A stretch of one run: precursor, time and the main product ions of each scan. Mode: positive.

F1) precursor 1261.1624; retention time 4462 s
556.7089 (4), 749.9733 (5), 963.9467 (4), 998.9891 (5), 1052.2300 (6), 1074.3799 (5), 1076.2229 (5), 1173.5161 (8), 1183.4031 (4), 1191.2831 (6), 1200.4064 (12), 1201.5094 (9), 1203.3033 (15), 1214.6093 (8), 1219.2825 (9), 1225.2048 (5), 1226.2325 (9), 1229.5784 (6), 1231.3938 (5), 1242.5964 (20), 1243.3983 (100), 1244.1871 (10), 1244.9802 (10)

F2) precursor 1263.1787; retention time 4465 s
341.3141 (4), 489.4527 (4), 546.6006 (6), 551.6802 (4), 806.8966 (6), 886.9182 (7), 955.1572 (4), 1091.1190 (5), 1097.1234 (6), 1165.4163 (4), 1246.7186 (15), 1247.3849 (100)

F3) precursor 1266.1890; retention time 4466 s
381.4654 (6), 478.5260 (5), 825.7263 (4), 1178.3344 (5), 1205.4044 (4), 1206.4541 (4), 1230.0806 (6), 1233.1598 (5), 1247.5095 (10), 1248.3947 (23), 1249.3754 (100)

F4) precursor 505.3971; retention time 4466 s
283.0726 (7), 343.3125 (6), 379.4154 (5), 429.3712 (5), 442.0669 (5), 445.4594 (14), 446.4171 (5), 447.4265 (10), 460.4439 (10), 463.4033 (5), 469.4392 (10), 486.4888 (9), 487.4619 (100), 488.3881 (34), 497.0289 (8)

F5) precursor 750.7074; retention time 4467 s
183.0806 (5), 184.0383 (6), 361.3356 (6), 364.2717 (23), 365.4017 (9), 369.4180 (54), 387.4787 (6), 390.2929 (18), 392.4250 (5), 607.7032 (20), 609.6257 (14), 633.6324 (7), 651.6359 (7), 663.6267 (9), 669.4125 (6), 674.7495 (5), 676.5055 (4), 687.6682 (15), 689.5581 (5), 690.6676 (16), 691.6849 (7), 692.6799 (17), 704.6383 (5), 705.6505 (15), 714.8688 (5), 715.7609 (11), 732.6445 (100), 733.7850 (47)

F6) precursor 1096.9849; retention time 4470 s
601.5590 (81), 603.5859 (6), 797.8297 (100), 799.8531 (63), 823.8866 (4), 825.9127 (6), 1062.1509 (11), 1078.1560 (6), 1079.3378 (21), 1080.1013 (83)

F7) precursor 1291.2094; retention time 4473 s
725.6221 (10), 831.7247 (7), 920.6483 (8), 942.1516 (9), 1010.9965 (8), 1039.7676 (9), 1101.1963 (10), 1131.2412 (10), 1175.8418 (16), 1203.3300 (14), 1212.7017 (13), 1214.5309 (9), 1217.4590 (7), 1219.5023 (16), 1230.3969 (8), 1231.2894 (37), 1232.3322 (9), 1233.5887 (9), 1236.6035 (9), 1247.5671 (17), 1248.4695 (12), 1254.4485 (9), 1255.8390 (12), 1257.3633 (15), 1259.3274 (8), 1272.6118 (71), 1273.5602 (100), 1274.2634 (15)

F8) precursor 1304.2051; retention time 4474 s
563.2069 (5), 756.0837 (5), 793.7233 (7), 954.2987 (6), 957.2203 (8), 960.3501 (5), 979.8607 (5), 1007.2250 (5), 1015.2177 (6), 1062.1062 (12), 1089.0350 (4), 1109.6576 (5), 1181.5854 (4), 1187.3278 (5), 1199.3955 (7), 1212.5760 (7), 1242.4877 (8), 1243.5424 (7), 1245.5006 (24), 1246.2660 (16), 1247.6000 (11), 1248.5822 (8), 1258.3856 (5), 1260.5023 (6), 1270.4445 (10), 1286.5912 (52), 1287.4750 (100), 1288.3914 (18)

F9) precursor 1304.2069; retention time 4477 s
898.8785 (6), 991.2266 (5), 1002.1346 (5), 1071.8251 (9), 1079.2079 (6), 1118.0378 (4), 1119.3137 (4), 1133.3872 (5), 1134.6233 (4), 1151.3098 (12), 1163.6057 (6), 1182.3855 (5), 1197.2793 (5), 1198.5516 (5), 1209.3192 (4), 1216.3236 (16), 1228.4408 (8), 1230.1104 (7), 1242.1804 (15), 1244.1453 (21), 1251.4377 (11), 1258.6042 (4), 1262.6338 (8), 1268.4392 (11), 1286.2698 (100), 1287.3925 (18)

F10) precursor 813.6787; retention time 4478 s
183.9810 (100), 628.6735 (20), 794.9402 (7), 795.8324 (45)

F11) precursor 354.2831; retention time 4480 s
103.0981 (100), 175.0773 (71), 337.2640 (29)

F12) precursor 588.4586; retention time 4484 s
142.0569 (42), 156.1355 (6), 169.0261 (7), 305.0874 (6), 379.3752 (5), 397.3459 (5), 420.1333 (6), 430.3741 (6), 447.3836 (7), 453.3106 (6), 458.3758 (8), 471.3963 (6), 486.5122 (6), 489.4865 (11), 495.4695 (5), 500.6817 (10), 512.5232 (6), 525.4244 (11), 528.4058 (16), 530.5709 (16), 544.3797 (6), 545.6582 (7), 546.5939 (8), 552.6891 (13), 553.4888 (19), 569.9365 (15), 570.5555 (100), 571.4827 (56)

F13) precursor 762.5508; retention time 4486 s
184.0188 (46), 577.5479 (4), 607.3621 (7), 663.5031 (100), 744.7516 (14), 745.8405 (7)

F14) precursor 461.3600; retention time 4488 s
83.0954 (7), 85.1021 (26), 99.0604 (37), 141.0833 (77), 148.9641 (14), 155.0846 (63), 167.1085 (4), 289.1735 (100), 303.1343 (97), 307.1838 (54), 321.2149 (40), 405.3561 (4), 443.3690 (23), 444.2821 (4)

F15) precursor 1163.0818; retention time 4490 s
861.8799 (100), 889.9080 (87), 917.9513 (5), 1145.0380 (7)

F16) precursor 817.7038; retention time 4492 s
183.9873 (100), 185.0115 (17), 186.1032 (7), 632.7740 (5), 757.8898 (5), 799.0089 (13), 799.8546 (40), 800.8137 (7)

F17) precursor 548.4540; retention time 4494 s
123.1367 (5), 305.2081 (6), 306.2520 (11), 311.3784 (4), 418.3711 (13), 448.4661 (13), 449.4505 (25), 454.3364 (5), 473.4081 (5), 475.4993 (9), 485.4076 (9), 488.4161 (21), 489.3791 (6), 490.5029 (10), 491.8447 (6), 493.3778 (6), 503.5001 (6), 512.5573 (7), 513.5104 (10), 529.5443 (13), 530.5174 (100), 531.5121 (42)

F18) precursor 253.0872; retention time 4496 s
100.1117 (6), 108.9261 (42), 116.9675 (5), 126.9366 (12), 132.9622 (15), 150.9729 (5), 168.9832 (100), 195.0352 (5), 211.0298 (23), 235.1660 (4)

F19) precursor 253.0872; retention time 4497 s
123.0857 (4), 165.1564 (4), 169.0106 (9), 193.0212 (16), 195.0479 (19), 197.1833 (5), 207.1521 (6), 210.9695 (100), 217.2535 (15), 235.1642 (64), 236.1006 (4)

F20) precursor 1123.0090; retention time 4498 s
599.6641 (15), 632.8615 (7), 795.9271 (8), 801.9369 (50), 821.8739 (10), 825.9973 (6), 839.0115 (9), 843.9186 (6), 852.4409 (9), 961.5117 (9), 962.3086 (7), 999.4868 (11), 1047.1639 (7), 1063.0178 (16), 1064.1656 (13), 1065.2189 (9), 1067.0081 (9), 1077.4030 (16), 1078.1241 (13), 1079.3622 (13), 1080.2690 (12), 1081.4559 (11), 1086.2574 (8), 1087.2341 (13), 1090.5989 (6), 1104.4193 (47), 1105.2208 (84), 1106.2168 (100)

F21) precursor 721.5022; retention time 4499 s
100.1116 (8), 184.0721 (100), 185.0758 (15)

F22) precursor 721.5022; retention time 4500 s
183.9776 (25), 363.3228 (8), 417.3622 (7), 475.4560 (6), 533.4335 (7), 573.4529 (9), 578.6486 (7), 589.5842 (8), 591.4706 (9), 597.6724 (6), 604.4033 (8), 606.3359 (6), 621.5214 (6), 647.5308 (10), 661.4923 (36), 662.9380 (10), 663.6925 (11), 664.6392 (6), 665.5674 (11), 676.8312 (12), 677.7207 (10), 679.7031 (7), 685.7062 (17), 702.1189 (6), 703.0464 (22), 703.7671 (100), 704.7277 (26), 712.5889 (8)

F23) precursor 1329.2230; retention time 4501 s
628.5874 (10), 639.8690 (13), 669.8518 (11), 681.8705 (8), 682.8527 (8), 790.7264 (15), 817.8657 (12), 893.7008 (11), 895.8196 (8), 927.8464 (8), 990.6216 (10), 993.6787 (9), 1142.2627 (8), 1158.3958 (8), 1168.1902 (9), 1214.5466 (17), 1225.7378 (7), 1270.5078 (8), 1273.6615 (7), 1278.2112 (8), 1294.3319 (17), 1295.2257 (28), 1302.0553 (11), 1302.6631 (14), 1303.6569 (9), 1307.5111 (12), 1312.1826 (100), 1312.8827 (21)

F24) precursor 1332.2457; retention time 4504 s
325.3990 (6), 341.4095 (4), 545.6382 (6), 750.3665 (6), 818.9994 (5), 955.0914 (6), 961.1666 (5), 1029.0542 (6), 1105.2001 (5), 1233.3395 (5), 1259.4167 (5), 1314.7852 (19), 1315.4233 (100)

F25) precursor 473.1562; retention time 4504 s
116.9675 (25), 195.0349 (100), 237.0818 (23), 361.1553 (5)

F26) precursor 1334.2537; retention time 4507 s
315.2965 (4), 628.7174 (4), 956.1176 (4), 957.1509 (4), 1161.2670 (6), 1235.3409 (8), 1274.4769 (5), 1316.3107 (44), 1317.4606 (100), 1318.6212 (5)

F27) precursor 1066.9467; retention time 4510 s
399.3242 (5), 401.3594 (7), 413.3229 (4), 537.5238 (20), 603.6040 (16), 617.6323 (6), 631.6737 (5), 645.7908 (5), 656.5685 (5), 793.8418 (41), 899.9420 (10), 926.0160 (7), 969.1798 (4), 1006.9841 (5), 1008.9561 (8), 1021.3390 (5), 1031.1721 (6), 1032.3333 (4), 1048.3671 (17), 1049.2202 (40), 1049.9994 (100)

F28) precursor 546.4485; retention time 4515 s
446.5139 (5), 447.4278 (100), 528.4979 (17), 529.4493 (20)

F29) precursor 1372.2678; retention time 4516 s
338.3692 (6), 530.4592 (6), 690.7826 (11), 769.6688 (22), 864.9209 (12), 894.7710 (11), 901.6045 (9), 982.0361 (6), 1092.1169 (6), 1120.9558 (5), 1241.0715 (6), 1259.4651 (10), 1263.0780 (10), 1273.2916 (8), 1278.7334 (8), 1291.0411 (36), 1337.5643 (17), 1338.5925 (16), 1343.7104 (5), 1350.3041 (15), 1355.4984 (100), 1356.5212 (13)

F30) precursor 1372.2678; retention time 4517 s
528.8289 (10), 556.5922 (11), 670.8585 (7), 839.1320 (21), 891.7023 (9), 914.4238 (8), 980.0803 (5), 1049.8060 (10), 1057.9711 (9), 1147.2268 (6), 1160.2144 (4), 1188.3815 (5), 1245.2673 (10), 1246.5941 (6), 1284.6016 (14), 1288.1940 (10), 1298.3906 (11), 1301.9969 (10), 1310.6921 (16), 1312.6907 (9), 1314.3644 (21), 1318.6678 (20), 1330.5974 (21), 1344.6541 (29), 1354.4409 (100), 1355.7802 (17)

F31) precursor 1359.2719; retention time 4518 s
445.5009 (16), 623.8746 (13), 811.4740 (17), 881.8894 (16), 894.2634 (18), 922.9550 (12), 1084.7454 (19), 1130.2443 (33), 1147.6467 (14), 1149.7368 (13), 1163.9927 (9), 1186.4972 (10), 1201.2422 (12), 1224.3573 (26), 1230.9857 (25), 1244.5350 (32), 1248.9059 (11), 1259.6962 (37), 1262.4158 (20), 1298.5610 (21), 1301.2450 (21), 1302.6571 (8), 1305.5952 (18), 1317.6526 (23), 1326.1475 (16), 1332.5660 (15), 1342.4117 (100), 1343.3154 (56)

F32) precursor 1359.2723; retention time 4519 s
557.3385 (8), 586.6345 (10), 819.7317 (5), 852.4663 (12), 894.6838 (13), 1092.2932 (21), 1130.8263 (6), 1135.2086 (8), 1178.0739 (15), 1192.1482 (7), 1227.1323 (15), 1270.2457 (17), 1300.0759 (16), 1306.9130 (4), 1307.5701 (6), 1314.7507 (7), 1323.7579 (6), 1331.5192 (17), 1341.5068 (100), 1342.1791 (16)

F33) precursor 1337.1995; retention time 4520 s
98.9018 (7), 109.1402 (6), 112.9380 (5), 208.2603 (6), 210.7705 (6), 230.7605 (5), 233.8355 (6), 262.7373 (5), 269.0780 (7), 286.3292 (5), 416.6605 (6), 451.1129 (6), 604.1124 (6), 761.2693 (7), 1080.2765 (6), 1200.9183 (6), 1297.1179 (21), 1312.4067 (6), 1337.1934 (100)

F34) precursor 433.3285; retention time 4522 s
85.0821 (30), 99.1101 (14), 127.0705 (52), 141.0531 (59), 148.9700 (18), 210.9385 (4), 275.0392 (100), 289.1046 (91), 293.1267 (31), 307.1851 (25), 320.9089 (26), 322.9077 (23), 415.3441 (17), 416.2132 (4)

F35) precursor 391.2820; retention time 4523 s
113.0511 (29), 148.9471 (88), 166.9889 (20), 261.0685 (19), 279.1240 (100), 373.3790 (12)

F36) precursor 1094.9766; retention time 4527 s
563.5958 (6), 585.5527 (10), 614.6660 (5), 727.8625 (11), 793.7446 (10), 797.6337 (5), 811.9143 (7), 821.8439 (15), 838.7396 (7), 840.8440 (5), 866.9905 (5), 900.7865 (6), 978.1294 (7), 995.9517 (6), 998.3696 (5), 1033.4843 (5), 1036.1271 (4), 1037.0437 (8), 1048.0912 (8), 1049.1971 (5), 1050.0851 (9), 1052.1392 (6), 1059.4254 (6), 1063.1895 (8), 1065.7249 (5), 1076.1459 (18), 1077.1879 (100), 1078.2225 (61)

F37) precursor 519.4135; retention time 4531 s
281.1531 (4), 407.4041 (5), 420.3716 (10), 443.1989 (7), 445.2877 (4), 459.3443 (10), 460.4076 (6), 461.3720 (11), 473.6630 (6), 474.4464 (4), 483.4595 (10), 500.4913 (7), 501.4496 (100), 502.4034 (23), 503.1942 (5)

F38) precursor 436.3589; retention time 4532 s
100.0589 (76), 376.2744 (6), 391.2472 (100), 418.3370 (24), 419.3499 (8)

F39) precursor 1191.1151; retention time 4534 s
889.9358 (100), 917.9248 (39), 1173.2097 (6)

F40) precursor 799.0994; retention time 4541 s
183.9495 (30), 421.2964 (7), 428.1330 (7), 429.1165 (15), 461.7233 (6), 512.4251 (7), 523.5359 (11), 525.5972 (13), 552.5959 (8), 587.0948 (7), 657.6777 (20), 658.6099 (9), 696.6423 (7), 699.7238 (6), 725.5056 (9), 738.0417 (11), 739.0601 (29), 739.7423 (80), 740.6677 (33), 741.5354 (14), 745.7209 (8), 753.1222 (7), 756.2925 (14), 763.7811 (14), 765.5063 (13), 780.7677 (86), 781.8021 (100), 782.6809 (16)

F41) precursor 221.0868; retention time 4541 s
102.9520 (3), 104.9677 (7), 116.9677 (5), 118.9833 (65), 132.9988 (4), 161.0300 (44), 179.0405 (14), 221.0869 (100)

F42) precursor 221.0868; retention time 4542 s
99.1245 (4), 123.1399 (6), 138.0368 (6), 147.1114 (6), 149.1016 (9), 151.1410 (13), 159.1631 (6), 161.0793 (27), 163.1035 (25), 164.1406 (10), 165.1033 (16), 177.1508 (6), 179.0510 (25), 185.1492 (11), 193.1597 (17), 203.1172 (100), 204.0504 (19)

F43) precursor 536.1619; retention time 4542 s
100.1117 (14), 147.0645 (4), 149.0441 (65), 167.0546 (15), 221.0830 (11), 223.0621 (9), 225.0415 (8), 239.0940 (6), 281.0497 (74), 299.0603 (100), 326.9641 (9), 341.0163 (8), 344.9744 (37), 359.0267 (13), 415.0349 (16), 417.8550 (9)

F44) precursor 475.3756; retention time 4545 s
85.0685 (10), 99.1214 (8), 113.1545 (6), 148.9600 (9), 155.0921 (9), 169.1566 (11), 237.0780 (14), 238.1471 (12), 239.0817 (15), 289.1227 (22), 303.2669 (27), 307.2322 (9), 317.1379 (17), 321.2794 (6), 335.3371 (9), 363.2788 (11), 387.3456 (5), 401.3591 (5), 415.3817 (7), 417.3355 (11), 419.2788 (100), 433.0964 (4), 439.5034 (5), 440.3169 (4), 457.3953 (58), 458.3860 (10)

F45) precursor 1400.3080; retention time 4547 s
301.3266 (10), 335.4001 (8), 348.3916 (9), 381.4072 (8), 449.4551 (14), 464.5203 (7), 533.6207 (10), 555.5730 (9), 619.6017 (18), 627.8859 (16), 770.8026 (8), 779.5250 (8), 872.1278 (12), 938.8916 (16), 952.0697 (14), 1003.8765 (10), 1022.0601 (13), 1060.4088 (12), 1147.9696 (25), 1173.4224 (13), 1233.2754 (8), 1242.3990 (10), 1308.2471 (10), 1344.7209 (8), 1355.4774 (8), 1364.3594 (13), 1382.2664 (29), 1383.3705 (100)

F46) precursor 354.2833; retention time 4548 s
103.0917 (100), 175.0854 (72), 337.2697 (28)

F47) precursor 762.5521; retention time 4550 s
100.1118 (53), 124.9993 (5), 184.0723 (100), 495.2635 (14), 551.3256 (8)

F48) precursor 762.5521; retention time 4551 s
184.0345 (33), 607.5568 (8), 663.5081 (100), 744.7561 (6), 745.7585 (5)

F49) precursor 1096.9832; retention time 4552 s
325.1164 (5), 539.5349 (5), 565.6842 (6), 672.8215 (7), 684.7348 (6), 686.6951 (5), 794.6578 (6), 795.8057 (9), 821.7898 (9), 822.9644 (5), 823.7062 (19), 910.9520 (5), 911.9462 (6), 913.8832 (5), 928.9648 (6), 980.1956 (6), 1008.2300 (8), 1035.1724 (6), 1036.9806 (26), 1038.0725 (6), 1039.1353 (6), 1060.4680 (7), 1061.2402 (16), 1062.1338 (6), 1064.1241 (6), 1078.3207 (30), 1079.2153 (100), 1080.0591 (79)

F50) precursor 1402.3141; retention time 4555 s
300.1331 (20), 374.4221 (14), 385.3995 (33), 480.4901 (18), 490.5663 (21), 619.6337 (20), 764.9073 (16), 821.6211 (20), 971.3140 (34), 1105.1023 (21), 1138.8158 (17), 1173.0372 (11), 1191.0409 (23), 1243.4673 (13), 1292.2452 (22), 1303.3851 (17), 1339.7108 (25), 1342.1880 (19), 1343.4116 (24), 1345.0200 (14), 1356.4617 (13), 1361.6720 (17), 1365.7190 (28), 1367.6447 (41), 1372.4678 (39), 1373.4586 (19), 1384.4531 (100), 1385.4445 (66)

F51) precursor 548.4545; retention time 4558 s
123.1272 (6), 305.1770 (15), 306.1454 (19), 312.1763 (8), 417.3290 (8), 418.3070 (29), 431.3682 (7), 436.3827 (6), 448.4236 (24), 449.4321 (54), 467.3465 (8), 475.4575 (27), 485.2933 (10), 487.8666 (6), 488.5090 (18), 489.4207 (12), 490.4789 (12), 491.3974 (6), 493.3421 (9), 495.4485 (7), 502.5417 (9), 503.4965 (9), 504.5667 (6), 512.4741 (9), 513.3337 (15), 529.5883 (10), 530.5106 (100), 531.4327 (73)

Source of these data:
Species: Mus musculus
Mass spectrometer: LTQ Orbitrap Velos Pro
Study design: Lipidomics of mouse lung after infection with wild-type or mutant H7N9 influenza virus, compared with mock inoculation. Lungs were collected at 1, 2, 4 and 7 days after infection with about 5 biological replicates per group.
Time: 7 days
Method: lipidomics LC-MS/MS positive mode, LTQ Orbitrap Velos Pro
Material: lung
Project: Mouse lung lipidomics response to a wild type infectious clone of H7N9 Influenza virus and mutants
